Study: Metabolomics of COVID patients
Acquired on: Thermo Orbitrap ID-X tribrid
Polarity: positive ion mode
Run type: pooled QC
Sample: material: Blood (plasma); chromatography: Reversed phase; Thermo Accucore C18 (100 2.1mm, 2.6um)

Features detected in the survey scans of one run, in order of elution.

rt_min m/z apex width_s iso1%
11.16 501.3763 1.7e5 4 -
11.18 120.0198 2.5e5 46 -
11.19 457.3500 2.0e5 4 -
11.20 120.9795 1.5e6 97 -
11.20 518.3241 9.1e5 6 30
11.20 169.0859 2.1e5 14 -
11.21 367.2817 1.6e6 5 18
11.21 70.9807 1.1e6 11 -
11.21 278.6393 2.4e5 7 39
11.23 413.3239 5.7e5 7 21
11.23 345.2998 2.1e5 5 -
11.25 288.6334 2.0e5 6 -
11.26 70.9807 1.2e6 4 -
11.26 262.6366 2.7e5 7 -
11.26 261.6556 1.7e5 6 -
11.27 279.6471 1.7e6 6 31
11.27 253.6313 1.1e6 6 24
11.27 512.3347 9.3e5 6 23
11.27 490.2904 7.7e5 6 22
11.27 303.6471 3.0e5 5 30
11.27 534.3166 1.7e5 4 -
11.28 106.9639 1.0e6 50 -
11.28 271.6583 6.6e5 5 -
11.28 568.3397 5.6e5 5 34
11.29 101.0963 9.9e5 5 -
11.30 275.6445 3.1e5 8 -
11.30 260.6391 1.5e5 5 -
11.31 283.6583 5.6e5 5 40
11.31 258.6503 4.0e5 5 -
11.31 300.6335 2.6e5 5 -
11.32 266.6392 1.5e6 7 32
11.32 91.9567 1.6e5 30 -
11.33 566.3217 7.7e5 6 35
11.33 455.3342 4.9e5 5 20
11.33 275.6256 1.6e5 6 -
11.34 516.3061 1.0e6 7 24
11.34 470.8010 3.7e5 6 75
11.34 462.8122 2.1e5 5 57
11.36 70.9807 1.3e6 4 -
11.36 445.7932 3.1e5 8 54
11.36 130.0860 1.7e5 21 -
11.36 347.1889 1.7e5 7 -
11.37 345.1933 4.7e5 5 -
11.37 169.0858 2.2e5 8 -
11.37 134.0449 1.7e5 55 -
11.38 327.2208 6.6e5 5 25
11.38 339.2870 1.9e5 5 -
11.38 361.2798 1.8e5 5 -
11.38 546.3557 1.7e5 7 -
11.39 295.1946 9.1e5 5 18
11.39 343.2692 5.0e5 6 -
11.39 313.1674 3.4e5 5 -
11.39 313.2051 3.2e5 5 -
11.39 367.1724 1.9e5 19 -
11.39 357.2488 1.9e5 6 -
11.40 341.1999 1.4e6 5 20
11.40 227.1253 1.6e5 7 -
11.40 551.4350 1.6e5 3 -
11.40 309.1674 1.5e5 15 -
11.41 339.1414 1.6e5 24 -
11.41 283.1515 1.5e5 8 -
11.42 283.1153 2.5e5 59 -
11.42 86.9559 1.9e5 2 -
11.42 288.6523 1.6e5 4 -
11.42 407.7669 1.5e5 2 68
11.43 284.2949 5.2e5 6 -
11.43 526.3055 1.7e5 5 -
11.43 279.1204 1.5e5 24 -
11.44 271.6582 1.1e6 7 34
11.44 288.6333 5.3e5 5 30
11.44 367.2153 4.3e5 6 -
11.44 289.6311 2.1e5 4 -
11.44 570.3552 1.8e5 9 -
11.45 295.1517 2.9e5 18 -
11.45 396.6894 2.8e5 8 57
11.45 467.7873 2.6e5 6 -
11.45 357.1884 2.1e5 19 -
11.45 339.1828 2.0e5 6 -
11.45 165.0635 1.9e5 12 -
11.46 450.8122 1.0e6 6 53
11.46 539.3132 9.3e5 5 67
11.46 637.9550 4.9e5 4 80
11.46 321.2102 4.4e5 6 -
11.46 429.2878 3.0e5 10 -
11.46 239.1254 3.0e5 16 -
11.46 173.5358 2.8e5 4 -
11.46 383.2038 2.5e5 23 -
11.46 337.2589 2.4e5 6 -
11.46 285.1310 2.4e5 27 -
11.46 519.4169 2.3e5 4 -
11.46 130.0863 2.0e5 8 -
11.46 104.1071 1.8e5 6 -
11.46 272.6569 1.8e5 6 -
11.46 397.1831 1.7e5 17 -
11.46 369.1881 1.7e5 5 -
11.46 353.1571 1.6e5 10 -
11.46 339.1778 1.5e5 20 -
11.46 215.0526 1.5e5 11 -
11.47 310.3106 3.4e5 6 -
11.47 95.0857 3.1e5 10 -
